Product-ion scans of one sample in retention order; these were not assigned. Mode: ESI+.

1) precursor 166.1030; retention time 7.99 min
strong (>30%): 124.0874
medium (5-30%): 125.0883 148.0843 124.0361 126.0805 81.0458
weak (<5%): 108.0639

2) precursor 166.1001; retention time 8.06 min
strong (>30%): 124.0872 166.0995
medium (5-30%): 125.0713 125.0895 148.0891 107.0607

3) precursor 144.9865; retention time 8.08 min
strong (>30%): 121.9674
medium (5-30%): 144.9830 104.0484 123.9639 131.9597

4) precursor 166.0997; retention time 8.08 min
strong (>30%): 166.0987 124.0875
medium (5-30%): 125.0907
weak (<5%): 125.0738 97.0798 120.0755 84.0304 112.0437 96.0058 85.0435

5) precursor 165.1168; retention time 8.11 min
strong (>30%): 124.0877 165.1165
medium (5-30%): 148.0886 125.1094 136.0782 123.0884 123.9585 107.0610 125.0813
weak (<5%): 149.0602

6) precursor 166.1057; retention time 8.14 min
strong (>30%): 124.0874
medium (5-30%): 81.0423 83.0600 125.0632 107.0604
weak (<5%): 108.0486 142.9663 151.0135 148.0776

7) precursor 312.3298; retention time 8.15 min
strong (>30%): 312.3300
medium (5-30%): 149.0608 270.2819 181.0904 97.0645 105.0343 115.0790 181.1692 272.1473 157.1395

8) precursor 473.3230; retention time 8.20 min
strong (>30%): 361.1984 473.3189 305.1327 471.3389 417.2560 249.0722
medium (5-30%): 331.8874 336.8625 123.0791 306.1277

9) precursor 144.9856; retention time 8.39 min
strong (>30%): 121.9668 144.9835
medium (5-30%): 131.9617 122.9715
weak (<5%): 123.9663

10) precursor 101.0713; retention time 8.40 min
strong (>30%): 101.0727
medium (5-30%): 83.0828 84.0872
weak (<5%): 78.9978 89.0887

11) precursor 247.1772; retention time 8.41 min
strong (>30%): 124.0885
medium (5-30%): 148.0895 125.0897 107.0578
weak (<5%): 120.9916 202.1306

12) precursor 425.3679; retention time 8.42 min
strong (>30%): 425.3618 423.1741 113.1344 90.9784 423.2024
medium (5-30%): 175.1499 288.1636 237.1141 365.1426 423.2396

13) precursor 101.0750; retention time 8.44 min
strong (>30%): 101.0726
medium (5-30%): 98.0070
weak (<5%): 88.0073 83.0850 84.0899

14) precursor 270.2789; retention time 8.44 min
strong (>30%): 270.2827
medium (5-30%): 230.1442 123.0739 151.0151 152.0042 187.0972 132.9861 107.0872 185.1013 253.1783

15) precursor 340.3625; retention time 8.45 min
strong (>30%): 338.1111 340.3604
medium (5-30%): 338.3502 184.8903 321.3376
weak (<5%): 212.1077 337.1060 338.0609 88.0761 162.9093

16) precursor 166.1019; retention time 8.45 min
strong (>30%): 166.0993 124.0884
medium (5-30%): 148.0844
weak (<5%): 149.0869 84.0457 125.0692

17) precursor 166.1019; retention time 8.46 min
strong (>30%): 124.0869 166.0981
medium (5-30%): 148.0871 125.0786
weak (<5%): 126.0895

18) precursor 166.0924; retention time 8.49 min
strong (>30%): 124.0862
medium (5-30%): 148.0856 125.0725 83.0623
weak (<5%): 84.0404

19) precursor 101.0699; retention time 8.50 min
strong (>30%): 101.0704
weak (<5%): 83.0844

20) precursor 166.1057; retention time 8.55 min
strong (>30%): 124.0862
medium (5-30%): 148.0871 84.0441
weak (<5%): 150.0639

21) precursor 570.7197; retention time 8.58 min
strong (>30%): 570.7151 285.2435
medium (5-30%): 339.2908 117.0887 286.2454 184.8887 233.1783 247.8337 300.2980 175.1344

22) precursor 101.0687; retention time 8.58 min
strong (>30%): 101.0711
medium (5-30%): 83.0861

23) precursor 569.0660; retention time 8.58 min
strong (>30%): 549.4936 226.9489 285.2418 337.1091 81.0318
medium (5-30%): 244.1741 429.2961 216.9253 267.1716 430.9304

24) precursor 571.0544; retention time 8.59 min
strong (>30%): 571.0536
medium (5-30%): 186.1236 175.1329 117.0915 215.1384 568.3629 285.2415 244.1726 563.3772 81.0315

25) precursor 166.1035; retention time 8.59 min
strong (>30%): 124.0867
medium (5-30%): 125.0830
weak (<5%): 148.0837

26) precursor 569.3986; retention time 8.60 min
strong (>30%): 339.2920 226.9498 215.1437 389.2438 285.2385 343.1691 352.7977 244.1686 103.0719 175.1318

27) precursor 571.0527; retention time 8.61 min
strong (>30%): 571.0529
medium (5-30%): 81.0319 117.0894 244.1584 215.1573 155.1863 568.4044 162.1137 232.8881 331.2075

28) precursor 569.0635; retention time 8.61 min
strong (>30%): 81.0313 226.9371 342.1988 209.1326 186.1250 184.8913 415.7997 350.9715 117.0899 311.3147

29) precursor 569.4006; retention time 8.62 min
strong (>30%): 186.1205 81.0303 184.8871 291.2224 569.3974 325.2220 117.0902 233.1765 157.0999 337.0965

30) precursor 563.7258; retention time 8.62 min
strong (>30%): 561.3293 310.3151
medium (5-30%): 117.0889 281.3003 291.2166 158.9670 515.3213 162.9097 184.8899 409.7871

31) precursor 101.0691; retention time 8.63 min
strong (>30%): 101.0707
weak (<5%): 84.0457

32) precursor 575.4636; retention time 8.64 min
strong (>30%): 575.4663
medium (5-30%): 295.2267 573.3787 325.8227 87.0443 213.9700 242.8453 296.2298 117.0654 337.1019

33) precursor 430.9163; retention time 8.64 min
strong (>30%): 226.9499 429.2787 429.3123
medium (5-30%): 158.9644 311.3150 428.3701 169.0349 429.1942 184.8933 213.7494

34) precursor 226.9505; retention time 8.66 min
strong (>30%): 90.9763 158.9630
medium (5-30%): 80.9531 116.9713 122.0877 188.0851 209.1391 168.0383 184.9854 209.0364

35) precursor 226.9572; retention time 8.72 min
strong (>30%): 90.9777
medium (5-30%): 158.9612 148.0780 225.1970 139.0900 115.0744 197.0788 119.9764 162.9743 143.9575

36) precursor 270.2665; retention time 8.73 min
strong (>30%): 230.1395
medium (5-30%): 256.1283 149.0571 157.1278 189.1241 187.0964 174.0108 167.1041 229.1417 190.1056

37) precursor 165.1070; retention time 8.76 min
strong (>30%): 124.0858
medium (5-30%): 148.0874 107.0599 125.0836 123.0938 147.0941 149.0761 125.0707
weak (<5%): 85.0392 150.1041

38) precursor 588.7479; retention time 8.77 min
strong (>30%): 117.0908 81.0311 248.1632 175.1293 215.1447 233.1850 186.1205 255.1588 226.9524 157.1073

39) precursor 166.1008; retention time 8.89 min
strong (>30%): 166.0972 124.0864
medium (5-30%): 148.0878 84.0466

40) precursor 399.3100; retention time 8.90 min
strong (>30%): 399.3068
medium (5-30%): 85.0297 397.3069 184.8861 175.0024 202.1715 254.0892 378.7409 137.0552 157.0804

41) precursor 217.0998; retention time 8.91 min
strong (>30%): 217.1025 90.9766
medium (5-30%): 80.9473 82.9455 158.0706 173.9860
weak (<5%): 136.0772 148.0076 199.1757

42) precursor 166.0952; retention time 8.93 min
strong (>30%): 166.0976 124.0864
medium (5-30%): 148.0890 125.0746 120.0788
weak (<5%): 81.0403 83.0615

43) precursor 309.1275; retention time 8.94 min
strong (>30%): 309.1305
medium (5-30%): 107.9684 169.0318 307.1688 195.9640 251.1246 270.2801 187.0175 90.9758 184.8873

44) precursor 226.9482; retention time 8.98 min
strong (>30%): 90.9780 158.9637
medium (5-30%): 149.0757 170.0170
weak (<5%): 148.0915 155.0563 143.9579 225.2463 90.9513 167.0804

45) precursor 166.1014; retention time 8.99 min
strong (>30%): 124.0864 166.0975
medium (5-30%): 148.0843 125.0868 125.0725 124.0572
weak (<5%): 83.0594

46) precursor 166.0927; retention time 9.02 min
strong (>30%): 124.0862
medium (5-30%): 107.0612 125.0868 148.0873

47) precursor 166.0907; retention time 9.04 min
strong (>30%): 124.0870
medium (5-30%): 107.0614 125.0767

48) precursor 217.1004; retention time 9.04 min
strong (>30%): 217.1029
medium (5-30%): 80.9490 82.9429 175.0995 201.1171 165.9935 156.0032
weak (<5%): 115.0916 175.1219 201.0676

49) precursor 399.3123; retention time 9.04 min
strong (>30%): 226.9576 285.8195 90.9739 184.8924 397.1410 397.4547 276.1409 162.0629 335.1131 221.0819

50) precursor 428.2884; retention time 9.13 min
strong (>30%): 226.9483 165.0933 90.9774 163.1143 191.0993 172.0913
medium (5-30%): 137.0987 289.2047 177.0856 248.1748

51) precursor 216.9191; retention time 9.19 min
strong (>30%): 80.9485 90.9775 105.0335 135.0642
medium (5-30%): 133.0748 148.0822 163.0677 82.9432 185.1069 200.9218

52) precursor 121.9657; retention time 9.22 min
strong (>30%): 121.9650
medium (5-30%): 96.9390 103.9567

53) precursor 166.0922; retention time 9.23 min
strong (>30%): 124.0860
medium (5-30%): 148.0840 81.0443 83.0598

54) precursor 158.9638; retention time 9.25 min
strong (>30%): 90.9766
medium (5-30%): 141.0663

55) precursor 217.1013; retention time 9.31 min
strong (>30%): 217.1031
medium (5-30%): 80.9473 90.9767 149.0837
weak (<5%): 121.0770 170.1001 108.9876 160.0615 82.9372 152.0730

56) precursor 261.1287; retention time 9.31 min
strong (>30%): 261.1302
medium (5-30%): 90.9783 125.0385 126.0379 107.9646 126.0278 189.0897 242.1457 173.9814 137.0672

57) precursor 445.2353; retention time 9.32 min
strong (>30%): 445.2402 443.3367
medium (5-30%): 90.9734 443.2853 226.9565 195.9667 389.1720 331.9428 139.0722 311.1776

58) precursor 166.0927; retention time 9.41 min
strong (>30%): 166.0966 124.0866
medium (5-30%): 125.0801

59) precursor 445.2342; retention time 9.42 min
strong (>30%): 445.2400 443.3360
medium (5-30%): 443.2282 255.1207 399.2341 263.9564 195.9721 158.9626 230.0296 208.8614

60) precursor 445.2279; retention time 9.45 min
strong (>30%): 443.3382 443.2324 443.2935
medium (5-30%): 390.1741 331.9516 332.7745 399.2308 291.0800 389.1668 315.0909

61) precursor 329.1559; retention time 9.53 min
strong (>30%): 329.1557 90.9777 149.0584
medium (5-30%): 158.9635 183.0633 327.1401 207.1252 283.1419 327.2479 197.0917

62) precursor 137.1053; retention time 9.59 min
strong (>30%): 137.1064
medium (5-30%): 96.0808 95.0613 112.1151 96.0440 121.0748 119.0611

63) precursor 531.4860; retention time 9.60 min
strong (>30%): 531.4854
medium (5-30%): 226.9488 158.9668 90.9761
weak (<5%): 368.9485 110.0470 316.9692 529.4460 247.0960 195.9737

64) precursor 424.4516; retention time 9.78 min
strong (>30%): 424.4520
medium (5-30%): 377.3384 200.2007 223.1179 381.2764 180.9904 422.2498 234.1755 301.0174 308.9182

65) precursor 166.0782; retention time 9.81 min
strong (>30%): 124.0868
medium (5-30%): 125.0814 148.0851
weak (<5%): 107.0608 84.0457

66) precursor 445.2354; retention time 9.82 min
strong (>30%): 445.2381 443.3324
medium (5-30%): 333.1066 197.0759 179.0737 315.1040 400.2394 389.1703
weak (<5%): 226.9494 426.2603

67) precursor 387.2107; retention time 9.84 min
strong (>30%): 385.2893 385.2525 385.2169 104.0087 191.0224
medium (5-30%): 216.9231 341.1950 90.9799 80.9482 151.0091

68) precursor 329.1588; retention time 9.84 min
strong (>30%): 149.0626 158.9610 90.9761 83.0886 283.1396 327.3806 91.9838 165.1178 254.9158
medium (5-30%): 283.8188

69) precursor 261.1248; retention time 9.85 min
strong (>30%): 261.1284
medium (5-30%): 126.0278 90.9780
weak (<5%): 87.9783 203.0564 215.1584 241.0802 215.0001 204.0431 186.1202

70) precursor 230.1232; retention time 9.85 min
strong (>30%): 148.0841 149.0724 184.8934 95.0939 190.1022 190.0561 133.0326 104.0068 137.0935 213.1115

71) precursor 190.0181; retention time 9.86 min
strong (>30%): 104.0092
medium (5-30%): 148.0112 107.0604 87.9789 105.0005 145.0760 108.9020 150.1051 148.0872 105.9892

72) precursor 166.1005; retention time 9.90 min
strong (>30%): 166.0972 124.0865
medium (5-30%): 125.0702 148.0881
weak (<5%): 84.0446

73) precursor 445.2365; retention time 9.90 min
strong (>30%): 445.2345 443.3334
medium (5-30%): 315.0936 148.0073
weak (<5%): 255.1213 273.1460 101.0767 249.1386 389.1715 307.0488

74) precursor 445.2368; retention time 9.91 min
strong (>30%): 445.2377 443.3359
medium (5-30%): 399.2429 443.2713
weak (<5%): 179.0680 90.9756 283.1536 341.1855 418.8242 308.9622

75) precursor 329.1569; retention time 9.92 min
strong (>30%): 329.1565
medium (5-30%): 158.9630 256.1150 90.9772 149.0532 207.1245 327.1657 186.1392 240.1965 269.1136

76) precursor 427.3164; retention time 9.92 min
strong (>30%): 226.9534 90.9765 425.2145 101.0736 185.0109 258.0071
medium (5-30%): 417.2511 151.1301 190.0183 337.1637

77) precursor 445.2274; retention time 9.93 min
strong (>30%): 443.3298
medium (5-30%): 443.2576 389.1453 397.2442 173.0792 202.9683 433.0695 443.1986 125.0959 427.2493

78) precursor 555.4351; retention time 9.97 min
strong (>30%): 555.4331 273.1823 553.3474
medium (5-30%): 327.2299 553.8489 123.0421 299.1942 309.1469 553.8932 87.0441

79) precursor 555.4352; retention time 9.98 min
strong (>30%): 555.4374
medium (5-30%): 327.2252 273.1794 553.3444 552.6367 328.2310 553.8482 87.0417 553.2260
weak (<5%): 553.2612

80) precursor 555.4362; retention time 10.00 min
strong (>30%): 555.4354
medium (5-30%): 327.2288 273.1788 553.3450 553.8441 328.2262 553.2675
weak (<5%): 274.1818 552.6370 87.0461

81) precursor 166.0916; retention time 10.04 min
strong (>30%): 124.0865
medium (5-30%): 125.0872
weak (<5%): 149.0824

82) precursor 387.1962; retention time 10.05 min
strong (>30%): 387.1965
medium (5-30%): 385.2552 385.1765 341.1925 342.1885 385.2886 169.0326 168.0319 255.1184 157.0864

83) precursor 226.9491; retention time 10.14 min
strong (>30%): 90.9771 158.9641
weak (<5%): 168.1125 170.0304

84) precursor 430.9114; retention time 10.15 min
strong (>30%): 226.9492 429.2917 90.9781
medium (5-30%): 428.3048 158.9626 429.2259 427.3069 239.1555 294.9383 364.0005

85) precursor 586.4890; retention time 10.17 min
strong (>30%): 586.4894
medium (5-30%): 303.2227 583.4399 583.3754 337.1059 307.2803 504.1736 195.9694 552.8066 326.2142

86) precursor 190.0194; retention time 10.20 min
strong (>30%): 104.0078
medium (5-30%): 87.9774 105.0067 148.0864 148.0065 122.0173 125.0707 172.0872 165.9473 145.0222

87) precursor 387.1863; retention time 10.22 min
strong (>30%): 385.2603 385.1883 341.1861 121.0632
medium (5-30%): 169.0311 385.1013 255.1097 147.0886 252.9634 197.0639

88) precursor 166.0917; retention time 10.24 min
strong (>30%): 124.0870
medium (5-30%): 125.0716 83.0608 107.0616

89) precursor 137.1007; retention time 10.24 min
strong (>30%): 121.0650

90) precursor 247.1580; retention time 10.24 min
strong (>30%): 124.0866
medium (5-30%): 206.1435 148.0879 143.0816
weak (<5%): 123.1341 125.0676 188.1238 202.1566

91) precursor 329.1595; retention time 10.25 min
strong (>30%): 329.1571
medium (5-30%): 283.1474 149.0588 137.0578 197.0784 208.1219 327.1856 95.0458 204.0752 201.9517

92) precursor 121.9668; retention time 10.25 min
strong (>30%): 121.9662
medium (5-30%): 82.0684 107.0636 103.9544

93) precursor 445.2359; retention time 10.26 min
strong (>30%): 445.2381 443.3343
weak (<5%): 443.2759 213.9778 158.9774 183.0479 399.2356 390.0301 389.1727 129.0589

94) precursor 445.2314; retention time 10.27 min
strong (>30%): 445.2366 443.3281
medium (5-30%): 399.2305 315.0963 443.2261 389.1695
weak (<5%): 177.0355 442.2870 312.1513 390.1722

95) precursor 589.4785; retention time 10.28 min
strong (>30%): 589.4808 587.5433
medium (5-30%): 138.0626 266.0117 271.0986 457.3404 586.4916 553.3304 372.2741 144.1140

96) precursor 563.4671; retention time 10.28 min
strong (>30%): 561.3253 560.5161
medium (5-30%): 560.3753 561.5303 563.4702 561.4243 561.2631 559.5316 226.9513 559.8644

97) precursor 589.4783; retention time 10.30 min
strong (>30%): 587.5463 589.4775
medium (5-30%): 368.9523 235.9586 337.1278 393.0924 309.1359 566.3967 397.1851 586.4861

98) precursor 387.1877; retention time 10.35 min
strong (>30%): 385.2573 341.1899
medium (5-30%): 191.0094 385.2216 255.1228 385.1877 197.0862 109.0972 385.1031 137.0572

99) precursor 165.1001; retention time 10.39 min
strong (>30%): 124.0864
medium (5-30%): 148.0884 125.0862
weak (<5%): 106.0645 123.0820 125.0601

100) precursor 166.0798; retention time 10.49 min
strong (>30%): 124.0866
medium (5-30%): 125.0930 125.0733 148.0824

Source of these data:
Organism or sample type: Homo sapiens
MS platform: impact
Method: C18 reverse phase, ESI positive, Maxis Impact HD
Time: day 2
Material: feces
Clinical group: healthy
Extract: ethanol-water (9:1)
Title: Malawi Legume Study
MassIVE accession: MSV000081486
